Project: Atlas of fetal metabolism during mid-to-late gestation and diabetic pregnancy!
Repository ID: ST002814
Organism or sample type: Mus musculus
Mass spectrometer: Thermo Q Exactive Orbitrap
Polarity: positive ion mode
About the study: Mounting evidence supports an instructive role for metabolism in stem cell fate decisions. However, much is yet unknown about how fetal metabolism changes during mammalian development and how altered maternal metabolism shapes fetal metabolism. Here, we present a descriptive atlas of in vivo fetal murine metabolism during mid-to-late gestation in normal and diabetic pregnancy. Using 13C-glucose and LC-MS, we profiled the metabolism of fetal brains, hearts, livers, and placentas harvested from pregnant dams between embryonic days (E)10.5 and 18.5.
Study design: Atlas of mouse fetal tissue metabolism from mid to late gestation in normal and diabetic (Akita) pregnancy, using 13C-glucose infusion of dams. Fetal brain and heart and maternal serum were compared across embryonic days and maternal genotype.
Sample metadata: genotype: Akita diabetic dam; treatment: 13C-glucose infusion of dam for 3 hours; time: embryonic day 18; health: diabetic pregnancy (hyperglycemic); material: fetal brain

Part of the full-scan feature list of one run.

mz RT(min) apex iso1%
212.1262 2.77 1.1e5 -
199.1071 2.77 1.8e4 -
241.1035 2.77 1.7e4 -
243.1365 2.77 1.7e4 -
186.1232 2.77 1.7e4 -
167.0730 2.77 1.5e4 -
461.1788 2.77 1.3e4 -
217.1790 2.77 1.2e4 -
115.0501 2.82 4.3e4 -
304.2984 2.82 4.1e4 24
189.1227 2.87 6.0e4 -
261.1432 2.87 1.6e4 -
159.0136 2.87 1.6e4 -
266.1375 2.87 1.4e4 -
153.1268 2.87 1.0e4 -
142.0858 2.93 4.8e4 -
219.1331 2.93 4.8e4 -
269.1595 2.93 2.2e4 -
308.0832 2.93 1.7e4 -
221.0144 2.93 1.6e4 -
118.1225 2.93 1.4e4 -
240.9994 2.93 1.1e4 -
468.2415 2.93 9.5e3 -
168.0649 2.98 1.3e5 9
286.1020 2.98 1.3e5 12
212.1300 2.98 8.0e4 -
164.0369 2.98 3.5e4 -
204.0859 2.98 3.1e4 -
232.1148 2.98 2.2e4 -
109.0318 2.98 1.7e4 -
148.0333 2.98 1.3e4 -
185.0915 2.98 1.1e4 -
225.0895 2.98 1.1e4 -
169.0602 3.04 7.0e4 -
148.1326 3.04 5.5e4 -
261.1198 3.04 4.8e4 -
154.0604 3.04 4.2e4 -
219.0177 3.04 4.1e4 -
181.0522 3.04 3.7e4 -
297.1430 3.04 3.2e4 -
178.0526 3.04 3.1e4 -
462.1495 3.04 2.6e4 -
150.0544 3.04 2.3e4 -
113.0709 3.04 2.1e4 -
170.0805 3.04 1.7e4 -
240.1010 3.04 1.7e4 -
279.1327 3.04 1.3e4 -
370.2318 3.04 1.2e4 -
314.1779 3.04 1.1e4 -
273.0446 3.04 1.1e4 -
236.0440 3.04 9.8e3 -
128.1067 3.04 9.7e3 -
206.0804 3.09 1.6e5 10
212.0114 3.09 7.8e4 -
223.1069 3.09 2.9e4 -
220.0916 3.09 2.8e4 -
332.1839 3.09 2.3e4 -
229.0811 3.09 2.2e4 -
254.1009 3.09 2.1e4 -
212.0774 3.09 2.0e4 -
180.0869 3.09 1.9e4 -
193.0012 3.09 1.6e4 -
273.1432 3.09 1.4e4 -
104.0426 3.09 1.4e4 -
232.0592 3.09 1.3e4 -
400.8856 3.09 9.2e3 -
312.1288 3.15 1.2e5 13
309.3249 3.15 1.0e5 23
217.1176 3.15 4.9e4 -
168.1013 3.15 4.5e4 -
224.0907 3.15 3.8e4 -
377.1438 3.15 3.3e4 -
305.0843 3.15 2.8e4 -
220.1633 3.15 2.7e4 -
260.1595 3.15 2.4e4 -
164.0912 3.15 2.3e4 -
212.1384 3.15 2.1e4 -
232.1906 3.15 1.9e4 -
386.1649 3.15 1.1e4 -
122.0598 3.15 9.9e3 -
220.2012 3.20 7.0e4 -
206.0475 3.20 2.4e4 -
212.0523 3.20 2.3e4 -
265.1747 3.20 1.6e4 -
174.1271 3.20 1.2e4 -
334.1105 3.20 1.2e4 -
218.0843 3.20 1.1e4 -
475.1674 3.20 1.0e4 -
306.1798 3.20 9.7e3 -
453.1856 3.26 9.4e4 18
261.0275 3.26 4.0e4 -
113.0345 3.26 3.6e4 -
165.0856 3.26 3.6e4 -
189.1129 3.26 3.5e4 -
264.0807 3.26 3.4e4 -
220.0722 3.26 3.2e4 -
220.0994 3.26 2.7e4 -
227.1016 3.26 2.3e4 -
189.1479 3.26 1.6e4 -
405.1974 3.26 1.5e4 -
242.0861 3.26 1.2e4 -
99.0554 3.26 1.1e4 -
182.1171 3.26 8.5e3 -
246.1133 3.31 1.1e5 -
221.1145 3.31 5.7e4 -
313.1742 3.31 5.4e4 -
346.0717 3.31 2.6e4 -
150.1200 3.31 2.1e4 -
391.9588 3.31 1.3e4 -
480.2291 3.31 1.3e4 -
84.0811 3.31 1.2e4 -
258.0727 3.36 1.5e5 11
220.1081 3.36 1.2e5 -
220.0794 3.36 1.2e5 -
461.2085 3.36 1.2e5 23
98.0232 3.36 2.6e4 -
232.1170 3.36 2.1e4 -
311.1255 3.36 1.6e4 -
191.0478 3.36 1.3e4 -
242.0579 3.36 1.1e4 -
220.1528 3.42 1.3e5 8
217.0814 3.42 5.3e4 -
177.1114 3.42 2.6e4 -
133.0790 3.42 1.9e4 -
231.1425 3.42 1.8e4 -
241.0921 3.42 1.5e4 -
220.1282 3.47 1.2e5 -
220.2047 3.47 9.2e4 -
281.2938 3.47 9.1e4 -
324.0901 3.47 7.6e4 -
220.1260 3.47 7.5e4 -
220.0932 3.47 6.0e4 -
257.1119 3.47 4.8e4 -
479.1899 3.47 3.6e4 -
390.2217 3.47 3.4e4 -
220.1345 3.47 2.8e4 -
245.1172 3.47 2.6e4 -
365.2054 3.47 2.2e4 -
244.1028 3.47 2.0e4 -
191.1020 3.47 1.5e4 -
247.1170 3.47 1.4e4 -
316.1489 3.47 1.4e4 -
243.1364 3.47 1.4e4 -
225.1337 3.47 1.3e4 -
172.0598 3.47 1.3e4 -
215.1632 3.47 1.2e4 -
221.0581 3.47 1.1e4 -
227.1994 3.47 9.2e3 -
184.0961 3.52 1.1e5 -
182.0554 3.52 5.8e4 -
174.0754 3.52 3.1e4 -
212.1146 3.52 3.0e4 -
269.0997 3.52 1.6e4 -
231.1232 3.52 1.2e4 -
117.0697 3.52 1.1e4 -
282.2205 3.52 1.1e4 -
242.1118 3.57 5.7e4 -
245.0944 3.57 5.4e4 25
220.1314 3.57 4.7e4 -
195.0959 3.57 2.3e4 -
135.0751 3.57 2.3e4 -
469.1941 3.57 1.3e4 -
197.1277 3.57 1.2e4 -
212.1482 3.57 1.2e4 -
118.1002 3.57 8.4e3 -
90.0553 3.63 7.3e4 -
182.0475 3.63 6.3e4 -
139.0497 3.63 5.8e4 -
169.0853 3.63 3.5e4 -
214.0680 3.63 2.2e4 -
427.1532 3.63 1.8e4 -
240.0834 3.63 1.4e4 -
255.1440 3.63 1.4e4 -
321.1641 3.63 1.0e4 -
146.0807 3.68 1.6e5 13
171.0758 3.68 1.5e5 8
192.0859 3.68 1.2e5 14
200.0911 3.68 7.6e4 -
190.0138 3.68 6.6e4 -
211.9956 3.68 5.5e4 -
185.0586 3.68 5.4e4 -
342.2006 3.68 4.8e4 -
220.1439 3.68 4.8e4 -
220.0277 3.68 4.6e4 -
126.0217 3.68 4.2e4 -
328.1375 3.68 3.1e4 36
126.0659 3.68 3.0e4 -
137.0584 3.68 2.0e4 -
175.1072 3.68 1.9e4 -
139.0419 3.68 1.9e4 -
213.0515 3.68 1.8e4 -
234.9815 3.68 1.7e4 -
176.0699 3.68 1.7e4 -
355.1707 3.68 1.6e4 -
227.2109 3.68 1.5e4 -
346.1592 3.68 1.5e4 -
183.0760 3.68 1.5e4 -
264.1581 3.68 1.2e4 -
156.0649 3.68 1.2e4 -
215.1383 3.74 1.0e5 -
218.1015 3.74 6.8e4 -
401.1005 3.74 4.3e4 -
271.0913 3.74 3.2e4 -
423.0822 3.74 2.8e4 -
124.0391 3.74 1.3e4 -
177.0540 3.74 1.1e4 -
235.1684 3.74 9.7e3 -
219.1412 3.79 1.2e5 -
212.1270 3.79 1.1e5 -
333.1754 3.79 8.9e4 -
114.0334 3.79 5.9e4 -
248.1688 3.79 4.6e4 -
302.3040 3.79 3.6e4 -
246.1439 3.79 2.3e4 -
371.1656 3.79 1.7e4 -
141.0835 3.79 1.6e4 -
198.0426 3.79 1.5e4 -
141.0209 3.79 1.4e4 -
114.0550 3.85 1.7e5 8
114.0791 3.85 6.6e4 -
228.2677 3.85 5.9e4 -
192.0681 3.85 5.9e4 -
115.0865 3.85 4.9e4 -
146.1171 3.85 4.7e4 -
114.0704 3.85 3.9e4 -
300.2883 3.85 2.9e4 -
81.0451 3.85 1.8e4 -
283.1388 3.85 1.7e4 -
95.0605 3.85 1.6e4 -
384.2189 3.85 1.2e4 -
274.2727 3.85 1.2e4 -
118.0684 3.85 1.1e4 -
325.1525 3.90 1.1e5 14
115.0631 3.90 7.0e4 -
227.1240 3.90 6.3e4 -
413.1219 3.90 6.3e4 23
276.1793 3.90 6.3e4 -
136.0478 3.90 3.6e4 -
152.0371 3.90 3.2e4 -
380.1897 3.90 2.9e4 -
326.1443 3.90 2.7e4 -
279.1300 3.90 2.6e4 -
401.2459 3.90 2.5e4 -
180.0320 3.90 2.5e4 -
152.0562 3.90 2.0e4 -
280.1613 3.90 1.8e4 -
297.1436 3.90 1.5e4 -
151.0861 3.90 1.4e4 -
210.1330 3.90 1.3e4 -
221.1477 3.90 1.2e4 -
166.1066 3.95 1.8e5 11
385.1951 3.95 1.3e5 20
166.0930 3.95 1.3e5 -
114.0525 3.95 7.2e4 -
215.0935 3.95 4.8e4 -
212.0102 3.95 4.8e4 -
114.0984 3.95 4.8e4 -
166.1134 3.95 4.5e4 -
355.0916 3.95 4.4e4 -
114.0619 3.95 4.0e4 -
333.1098 3.95 3.5e4 -
154.9897 3.95 3.0e4 -
252.0889 3.95 2.6e4 -
339.1395 3.95 2.5e4 -
167.0689 3.95 2.5e4 -
262.1919 3.95 2.4e4 -
262.1425 3.95 1.6e4 -
114.0580 3.95 1.5e4 -
141.0468 3.95 1.5e4 -
171.0875 3.95 1.5e4 -
110.0712 3.95 1.4e4 -
252.0475 3.95 1.4e4 -
73.0652 3.95 1.3e4 -
117.0657 3.95 1.3e4 -
189.0863 3.95 1.1e4 -
228.2313 4.00 1.5e5 17
331.1636 4.00 1.5e5 31
404.2162 4.00 1.2e5 25
212.0837 4.00 1.2e5 -
181.0521 4.00 1.1e5 -
167.0829 4.00 1.0e5 -
188.0674 4.00 8.8e4 -
210.0495 4.00 8.4e4 -
212.0858 4.00 8.4e4 -
149.0593 4.00 7.9e4 -
103.0544 4.00 7.7e4 -
294.1534 4.00 6.4e4 25
170.0917 4.00 5.8e4 -
114.0805 4.00 5.4e4 -
118.0650 4.00 5.2e4 -
190.0857 4.00 4.9e4 -
131.0488 4.00 4.7e4 -
149.0803 4.00 4.2e4 -
253.0920 4.00 3.7e4 -
186.0753 4.00 3.6e4 -
336.1906 4.00 3.4e4 -
207.1123 4.00 3.3e4 -
352.1221 4.00 3.3e4 -
203.1018 4.00 3.2e4 -
235.1166 4.00 3.2e4 -
212.0521 4.00 3.0e4 -
383.1794 4.00 2.8e4 -
346.1302 4.00 2.4e4 -
212.1206 4.00 2.3e4 -
289.1746 4.00 2.2e4 -
77.0383 4.00 2.1e4 -
107.0490 4.00 2.1e4 -
374.1040 4.00 2.1e4 -
114.0496 4.00 2.0e4 -
548.2940 4.00 2.0e4 -
300.1733 4.00 1.9e4 -
254.1223 4.00 1.9e4 -
394.1873 4.00 1.7e4 -
91.0538 4.00 1.6e4 -
114.0734 4.00 1.6e4 -
104.0592 4.00 1.5e4 -
238.1792 4.00 1.5e4 -
158.1238 4.00 1.5e4 -
278.1858 4.00 1.3e4 -
352.1961 4.00 1.1e4 -
370.1844 4.00 1.1e4 -
166.0297 4.06 1.6e5 -
166.0600 4.06 1.2e5 20
166.0951 4.06 7.3e4 -
114.0346 4.06 4.2e4 -
212.1079 4.06 3.8e4 -
472.1793 4.06 3.3e4 -
138.0544 4.06 3.2e4 -
245.0759 4.06 3.0e4 -
120.0946 4.06 2.7e4 -
114.0616 4.06 2.5e4 -
148.1327 4.06 2.4e4 -
248.0629 4.06 2.4e4 -
212.1385 4.06 2.3e4 -
212.1175 4.06 2.2e4 -
158.1382 4.06 1.8e4 -
269.1483 4.06 1.8e4 -
236.1118 4.06 1.8e4 -
120.0758 4.06 1.8e4 -
421.1356 4.06 1.7e4 -
169.1330 4.06 1.5e4 -
137.1320 4.06 1.4e4 -
505.2189 4.06 1.1e4 -
113.0597 4.06 1.0e4 -
231.1328 4.06 9.5e3 -
330.0581 4.11 5.7e4 -
227.1380 4.11 4.9e4 -
184.1172 4.11 4.3e4 -
478.1445 4.11 3.5e4 -
362.0841 4.11 2.9e4 -
437.1678 4.11 2.9e4 -
212.1358 4.11 2.6e4 -
329.0828 4.11 2.5e4 -
244.0624 4.11 2.5e4 -
301.1379 4.11 2.4e4 -
164.0736 4.11 2.2e4 -
215.1019 4.11 2.2e4 -
166.0493 4.11 2.0e4 -
411.1717 4.11 1.7e4 -
183.0680 4.11 1.5e4 -
208.1171 4.11 1.4e4 -
356.1535 4.11 1.4e4 -
317.1526 4.11 1.3e4 -
171.1197 4.11 1.2e4 -
198.1229 4.11 1.2e4 -
252.1238 4.16 6.4e4 -
212.1027 4.16 6.2e4 -
176.0911 4.16 5.1e4 -
269.0732 4.16 4.3e4 -
247.0913 4.16 3.4e4 -
189.0726 4.16 3.0e4 -
302.1581 4.16 2.9e4 -
171.1371 4.16 2.6e4 -
137.0244 4.16 2.6e4 -
227.1130 4.16 2.3e4 -
251.1274 4.16 1.5e4 -
147.1010 4.16 1.3e4 -
122.0810 4.16 1.3e4 -
173.1163 4.16 1.3e4 -
119.0701 4.22 9.1e4 -
258.0799 4.22 6.8e4 -
159.0621 4.22 5.5e4 -
271.1388 4.22 4.0e4 -
208.0979 4.22 3.4e4 -
139.0974 4.22 2.6e4 -
101.0598 4.22 2.6e4 -
298.1652 4.22 2.3e4 -
255.1330 4.22 2.3e4 -
281.1389 4.22 2.1e4 -
150.0756 4.22 2.1e4 -
194.0474 4.22 1.7e4 -
148.0962 4.27 7.5e4 -
254.1393 4.27 6.4e4 25
137.0025 4.27 6.2e4 -
250.1036 4.27 5.6e4 -
320.0949 4.27 3.0e4 -
362.1190 4.27 2.6e4 -
253.1282 4.27 2.4e4 -
210.1126 4.27 2.1e4 -
237.1130 4.27 2.0e4 -
